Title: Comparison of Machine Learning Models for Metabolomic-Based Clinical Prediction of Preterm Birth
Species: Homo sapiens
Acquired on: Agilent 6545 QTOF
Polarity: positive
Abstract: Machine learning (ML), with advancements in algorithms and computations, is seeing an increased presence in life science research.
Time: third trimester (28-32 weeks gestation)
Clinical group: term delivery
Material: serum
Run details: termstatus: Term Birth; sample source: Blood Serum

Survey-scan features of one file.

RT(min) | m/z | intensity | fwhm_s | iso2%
11.70 | 103.955 | 2.1e3 | 92 | -
11.70 | 549.338 | 2.2e3 | 3 | -
11.72 | 493.275 | 1.0e3 | 4 | -
11.74 | 584.882 | 6.6e2 | 14 | -
11.75 | 429.317 | 6.1e2 | 4 | -
11.75 | 315.229 | 2.8e3 | 3 | -
11.75 | 385.291 | 7.2e2 | 4 | -
11.76 | 584.381 | 1.1e3 | 15 | -
11.76 | 341.265 | 9.1e2 | 4 | -
11.76 | 489.822 | 7.4e2 | 12 | -
11.76 | 297.239 | 2.0e3 | 4 | -
11.77 | 332.279 | 1.4e3 | 6 | -
11.78 | 199.169 | 2.7e3 | 3 | -
11.78 | 111.117 | 1.9e3 | 3 | -
11.78 | 481.348 | 6.6e2 | 3 | -
11.81 | 489.320 | 1.3e3 | 12 | -
11.83 | 313.234 | 1.6e3 | 3 | -
11.83 | 336.310 | 7.8e2 | 3 | -
11.83 | 359.150 | 6.9e2 | 4 | -
11.89 | 562.367 | 9.9e2 | 13 | -
11.92 | 335.150 | 1.3e3 | 4 | -
11.93 | 496.361 | 8.4e2 | 3 | -
11.93 | 391.175 | 8.0e2 | 4 | -
11.93 | 473.286 | 2.2e3 | 4 | -
11.95 | 466.533 | 1.5e3 | 7 | -
11.96 | 146.980 | 3.6e3 | 87 | -
11.97 | 355.281 | 1.3e3 | 8 | -
11.99 | 311.255 | 2.1e3 | 7 | -
11.99 | 467.307 | 8.4e2 | 8 | -
12.01 | 540.534 | 2.9e3 | 6 | -
12.02 | 512.429 | 6.0e2 | 3 | -
12.03 | 460.362 | 4.2e3 | 3 | -
12.03 | 489.353 | 2.2e3 | 3 | -
12.03 | 475.301 | 2.1e3 | 3 | -
12.03 | 498.377 | 9.2e2 | 3 | -
12.03 | 509.380 | 8.8e2 | 3 | -
12.03 | 491.368 | 6.6e2 | 3 | -
12.04 | 459.268 | 4.3e3 | 2 | -
12.04 | 326.161 | 9.2e2 | 3 | -
12.04 | 432.330 | 7.4e2 | 3 | -
12.04 | 497.283 | 7.4e2 | 2 | -
12.04 | 90.976 | 7.3e2 | 3 | -
12.04 | 531.365 | 6.5e2 | 2 | -
12.04 | 527.255 | 6.4e2 | 2 | -
12.04 | 533.380 | 6.0e2 | 4 | -
12.04 | 511.336 | 5.8e2 | 3 | -
12.04 | 226.951 | 1.2e3 | 3 | -
12.05 | 487.338 | 6.4e2 | 4 | -
12.05 | 140.068 | 9.1e2 | 6 | -
12.05 | 537.338 | 8.3e2 | 3 | -
12.06 | 575.411 | 6.6e2 | 7 | -
12.06 | 485.111 | 2.0e3 | 3 | 21
12.06 | 508.186 | 6.2e2 | 4 | -
12.07 | 507.291 | 1.1e3 | 4 | -
12.09 | 531.382 | 7.2e2 | 6 | -
12.09 | 530.367 | 6.2e2 | 4 | -
12.09 | 540.354 | 6.0e2 | 14 | -
12.10 | 487.358 | 8.4e2 | 8 | -
12.12 | 443.333 | 7.9e2 | 7 | -
12.15 | 124.087 | 1.3e3 | 26 | -
12.17 | 123.092 | 1.3e3 | 120 | -
12.18 | 105.953 | 9.3e2 | 91 | -
12.18 | 118.123 | 9.4e2 | 168 | -
12.20 | 329.246 | 2.5e3 | 3 | -
12.20 | 373.210 | 2.1e3 | 4 | -
12.20 | 441.200 | 6.5e2 | 5 | -
12.22 | 495.568 | 2.7e3 | 7 | -
12.23 | 509.379 | 7.1e2 | 4 | -
12.23 | 518.342 | 6.2e2 | 12 | -
12.24 | 111.020 | 7.5e2 | 129 | -
12.25 | 311.150 | 1.2e3 | 5 | -
12.25 | 352.177 | 3.0e3 | 5 | 34
12.30 | 520.580 | 1.1e3 | 10 | -
12.30 | 490.352 | 1.6e3 | 4 | -
12.32 | 115.964 | 7.7e2 | 11 | -
12.32 | 101.964 | 6.3e2 | 15 | -
12.34 | 809.500 | 6.2e2 | 2 | -
12.36 | 305.246 | 4.3e3 | 3 | -
12.36 | 349.210 | 1.7e3 | 3 | -
12.36 | 140.068 | 1.2e3 | 3 | -
12.36 | 429.153 | 1.1e3 | 5 | -
12.36 | 365.159 | 8.4e2 | 5 | -
12.36 | 417.198 | 7.4e2 | 3 | -
12.36 | 535.395 | 1.4e3 | 5 | -
12.37 | 508.580 | 1.0e3 | 7 | -
12.39 | 489.353 | 9.3e2 | 6 | -
12.41 | 381.203 | 6.2e2 | 5 | -
12.43 | 143.959 | 2.7e3 | 14 | -
12.43 | 114.956 | 6.5e2 | 16 | -
12.43 | 98.961 | 2.9e3 | 15 | -
12.43 | 637.304 | 2.1e3 | 3 | -
12.43 | 139.987 | 1.2e3 | 6 | -
12.43 | 140.995 | 1.1e3 | 6 | -
12.44 | 99.969 | 1.3e3 | 14 | -
12.44 | 100.956 | 1.1e3 | 14 | -
12.44 | 654.330 | 8.5e2 | 4 | -
12.46 | 548.393 | 1.1e3 | 3 | -
12.46 | 341.160 | 7.1e2 | 7 | -
12.47 | 451.302 | 6.9e2 | 4 | -
12.47 | 525.317 | 2.6e3 | 3 | -
12.47 | 568.564 | 7.2e2 | 10 | -
12.48 | 140.068 | 1.5e3 | 5 | -
12.48 | 463.338 | 2.9e3 | 5 | -
12.48 | 489.353 | 2.4e3 | 4 | -
12.48 | 513.353 | 1.7e3 | 3 | -
12.48 | 353.265 | 1.6e3 | 2 | -
12.48 | 405.153 | 1.3e3 | 7 | 40
12.48 | 559.395 | 1.2e3 | 4 | -
12.48 | 561.411 | 1.1e3 | 4 | -
12.48 | 303.153 | 9.8e2 | 4 | -
12.48 | 507.364 | 7.4e2 | 3 | -
12.48 | 421.253 | 7.1e2 | 2 | -
12.48 | 325.210 | 6.4e2 | 3 | -
12.49 | 557.378 | 2.3e3 | 3 | -
12.49 | 437.192 | 1.3e3 | 7 | -
12.49 | 485.321 | 1.3e3 | 3 | -
12.49 | 461.323 | 1.1e3 | 3 | -
12.49 | 281.247 | 1.0e3 | 5 | -
12.49 | 90.976 | 1.0e3 | 4 | -
12.49 | 515.368 | 7.7e2 | 4 | -
12.49 | 343.221 | 6.1e2 | 3 | -
12.49 | 511.335 | 8.9e2 | 4 | -
12.50 | 531.362 | 2.0e3 | 3 | -
12.50 | 640.344 | 8.0e2 | 3 | -
12.51 | 553.344 | 6.6e2 | 3 | -
12.52 | 487.338 | 1.5e3 | 6 | -
12.54 | 381.203 | 1.0e3 | 4 | -
12.56 | 477.353 | 7.6e2 | 4 | -
12.58 | 99.969 | 1.4e3 | 20 | -
12.58 | 548.611 | 8.8e2 | 13 | -
12.58 | 140.995 | 9.9e2 | 24 | -
12.59 | 139.987 | 9.2e2 | 20 | -
12.62 | 535.396 | 2.5e3 | 3 | -
12.63 | 243.884 | 1.1e3 | 12 | -
12.64 | 145.955 | 1.2e3 | 22 | -
12.64 | 126.967 | 6.3e2 | 14 | -
12.67 | 536.611 | 8.6e2 | 11 | -
12.67 | 284.909 | 8.0e2 | 11 | -
12.73 | 363.182 | 3.1e3 | 3 | 42
12.73 | 487.338 | 6.0e2 | 3 | -
12.75 | 574.409 | 9.0e2 | 3 | -
12.77 | 558.398 | 6.4e2 | 3 | -
12.77 | 535.323 | 6.2e2 | 4 | -
12.84 | 479.311 | 5.8e2 | 3 | -
12.84 | 502.387 | 2.4e3 | 4 | -
12.85 | 552.634 | 8.4e2 | 12 | -
12.88 | 469.387 | 2.2e3 | 3 | -
12.89 | 514.445 | 2.0e3 | 3 | -
12.91 | 521.418 | 9.7e2 | 6 | -
12.94 | 584.487 | 1.2e3 | 3 | -
12.95 | 513.352 | 4.1e3 | 3 | -
12.95 | 591.385 | 2.6e3 | 4 | -
12.95 | 541.384 | 1.4e3 | 5 | -
12.95 | 605.376 | 1.0e3 | 3 | -
12.95 | 535.333 | 9.8e2 | 6 | -
12.96 | 537.412 | 4.5e3 | 3 | -
12.96 | 559.393 | 2.5e3 | 3 | -
12.96 | 543.399 | 8.8e2 | 5 | -
12.96 | 581.375 | 6.5e2 | 4 | -
12.96 | 613.367 | 6.1e2 | 6 | -
12.96 | 511.335 | 1.3e3 | 4 | -
12.96 | 107.966 | 1.2e3 | 101 | -
12.96 | 493.325 | 1.1e3 | 5 | -
12.96 | 449.140 | 7.7e2 | 5 | -
12.97 | 489.354 | 2.7e3 | 4 | -
12.97 | 90.976 | 2.5e3 | 5 | -
12.97 | 243.941 | 1.3e3 | 60 | -
12.97 | 437.192 | 1.2e3 | 7 | -
12.97 | 537.350 | 1.2e3 | 4 | -
12.97 | 539.368 | 9.3e2 | 5 | -
12.97 | 401.135 | 7.3e2 | 4 | -
12.97 | 607.391 | 3.3e3 | 3 | -
12.97 | 140.068 | 1.3e3 | 6 | -
12.97 | 491.308 | 5.9e2 | 4 | -
12.98 | 515.369 | 2.7e3 | 4 | -
12.98 | 586.502 | 1.4e3 | 5 | -
12.99 | 158.964 | 2.0e3 | 7 | -
13.00 | 226.951 | 3.8e3 | 6 | -
13.00 | 387.247 | 6.2e2 | 3 | -
13.01 | 517.384 | 9.2e2 | 5 | -
13.01 | 396.222 | 7.6e2 | 9 | -
13.02 | 294.938 | 6.4e2 | 9 | -
13.02 | 397.214 | 1.2e3 | 9 | -
13.04 | 395.219 | 3.3e3 | 9 | -
13.04 | 406.328 | 2.6e3 | 8 | -
13.06 | 514.445 | 1.6e3 | 9 | -
13.06 | 429.403 | 6.6e2 | 4 | -
13.07 | 143.959 | 1.4e3 | 4 | -
13.11 | 489.353 | 1.0e3 | 4 | -
13.11 | 617.473 | 8.9e2 | 4 | -
13.11 | 535.333 | 1.1e3 | 4 | -
13.12 | 535.395 | 2.2e3 | 3 | -
13.12 | 140.068 | 1.2e3 | 4 | -
13.12 | 90.976 | 1.2e3 | 4 | -
13.12 | 513.351 | 4.9e3 | 3 | -
13.12 | 589.442 | 1.3e3 | 3 | -
13.12 | 557.378 | 1.2e3 | 3 | -
13.12 | 615.458 | 9.8e2 | 4 | -
13.12 | 463.375 | 6.2e2 | 2 | -
13.13 | 517.384 | 6.7e2 | 8 | -
13.13 | 607.390 | 2.2e3 | 3 | -
13.15 | 380.208 | 4.0e3 | 7 | -
13.15 | 382.204 | 1.5e3 | 7 | -
13.17 | 339.181 | 1.2e3 | 8 | -
13.17 | 381.211 | 9.0e2 | 8 | -
13.17 | 407.169 | 6.2e2 | 7 | -
13.20 | 578.404 | 7.4e2 | 3 | -
13.47 | 409.234 | 1.3e3 | 4 | -
13.50 | 103.955 | 2.2e3 | 96 | -
13.51 | 105.953 | 1.0e3 | 86 | -
13.70 | 483.307 | 1.3e3 | 4 | -
13.94 | 146.980 | 3.5e3 | 98 | -
13.97 | 243.884 | 2.1e3 | 44 | -
14.02 | 365.135 | 1.1e3 | 110 | -
14.07 | 640.549 | 9.2e2 | 4 | -
14.07 | 450.211 | 7.4e2 | 4 | -
14.08 | 617.474 | 2.6e3 | 4 | -
14.08 | 341.197 | 7.8e2 | 5 | -
14.08 | 519.401 | 2.7e3 | 3 | -
14.08 | 542.476 | 1.8e3 | 3 | -
14.08 | 382.224 | 9.7e2 | 5 | -
14.12 | 460.268 | 1.1e3 | 13 | -
14.19 | 494.564 | 7.3e2 | 74 | -
14.29 | 338.340 | 1.2e3 | 4 | -
14.40 | 413.265 | 6.2e2 | 5 | -
14.48 | 393.296 | 9.0e2 | 5 | -
14.55 | 299.138 | 7.9e2 | 5 | -
14.57 | 584.261 | 6.5e2 | 6 | -
14.58 | 585.269 | 4.0e3 | 6 | -
14.69 | 338.340 | 4.0e3 | 6 | -
14.72 | 141.983 | 1.6e3 | 16 | -
14.73 | 286.906 | 1.5e3 | 15 | -
14.73 | 102.954 | 7.1e2 | 10 | -
14.73 | 112.018 | 5.9e2 | 11 | -
14.74 | 70.991 | 4.3e3 | 9 | -
14.74 | 140.995 | 4.4e3 | 16 | -
14.74 | 245.879 | 2.1e3 | 14 | -
14.74 | 142.991 | 1.6e3 | 14 | -
14.74 | 92.503 | 1.4e3 | 9 | -
14.75 | 101.964 | 1.9e3 | 16 | -
14.75 | 84.946 | 1.4e3 | 14 | -
14.75 | 111.020 | 1.4e3 | 10 | -
14.75 | 71.990 | 7.8e2 | 8 | -
14.75 | 75.945 | 7.7e2 | 12 | -
14.75 | 139.987 | 4.4e3 | 15 | -
14.75 | 114.956 | 4.4e3 | 13 | -
14.75 | 284.910 | 4.4e3 | 14 | -
14.75 | 115.964 | 3.0e3 | 12 | -
14.75 | 92.006 | 1.0e3 | 10 | -
14.75 | 202.978 | 6.8e2 | 11 | -
14.75 | 205.968 | 6.7e2 | 12 | -
14.76 | 91.008 | 2.0e3 | 9 | -
14.76 | 116.952 | 1.5e3 | 13 | -
14.76 | 188.978 | 1.1e3 | 14 | -
14.76 | 147.951 | 6.0e2 | 15 | -
14.76 | 145.955 | 4.7e3 | 16 | -
14.76 | 160.949 | 3.8e3 | 11 | -
14.76 | 138.980 | 1.1e3 | 7 | -
14.76 | 57.934 | 9.0e2 | 12 | -
14.76 | 125.972 | 7.1e2 | 13 | -
14.76 | 252.972 | 5.9e2 | 28 | -
14.77 | 124.964 | 2.6e3 | 8 | -
14.77 | 162.945 | 1.2e3 | 11 | -
14.77 | 117.959 | 1.2e3 | 12 | -
14.77 | 128.963 | 1.2e3 | 14 | -
14.77 | 78.999 | 1.1e3 | 8 | -
14.77 | 85.941 | 2.8e3 | 14 | -
14.77 | 126.967 | 2.8e3 | 15 | -
14.77 | 87.936 | 1.2e3 | 11 | -
14.77 | 244.885 | 9.0e2 | 11 | -
14.79 | 113.947 | 6.3e2 | 14 | -
14.82 | 317.267 | 8.4e2 | 11 | -
14.83 | 281.247 | 1.7e3 | 10 | -
14.84 | 352.356 | 8.1e2 | 4 | -
14.91 | 653.427 | 1.9e3 | 12 | 35
14.92 | 619.489 | 1.1e3 | 11 | -
